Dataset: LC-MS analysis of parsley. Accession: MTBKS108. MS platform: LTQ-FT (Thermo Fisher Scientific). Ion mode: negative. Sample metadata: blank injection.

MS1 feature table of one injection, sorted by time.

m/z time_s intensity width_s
581.5744 3483 1.2e3 19
649.9964 3483 1.2e3 19
526.1856 3483 1.1e3 34
581.5522 3487 9.3e2 27
581.5918 3491 1.5e3 40
526.2036 3491 1.4e3 84
613.9025 3491 9.9e2 71
736.6759 3491 9.4e2 34
690.6346 3491 8.9e2 34
650.0067 3495 1.4e3 77
326.1878 3495 8.9e2 25
581.5652 3498 1.5e3 74
526.1774 3498 1.4e3 22
649.9808 3498 1.3e3 19
480.4256 3498 1.1e3 56
613.8734 3498 1.0e3 49
552.4872 3498 8.5e2 49
613.8935 3502 1.1e3 62
552.5023 3502 8.8e2 18
581.5817 3506 1.6e3 54
526.1933 3506 1.5e3 15
649.9938 3506 1.4e3 65
480.4381 3506 1.2e3 58
650.0151 3516 8.9e2 28
526.2060 3516 8.5e2 32
581.6096 3519 1.7e3 29
526.2154 3519 1.6e3 14
261.1530 3519 8.4e2 77
526.1928 3527 1.4e3 29
326.1879 3531 9.4e2 29
480.4309 3534 1.0e3 81
690.6249 3538 8.9e2 36
526.2024 3542 1.4e3 32
330.9800 3542 9.8e2 191
581.5912 3556 1.3e3 32
526.2157 3556 1.1e3 22
261.1531 3556 8.3e2 47
581.5703 3566 1.5e3 18
649.9862 3566 1.4e3 29
480.4289 3570 9.7e2 11
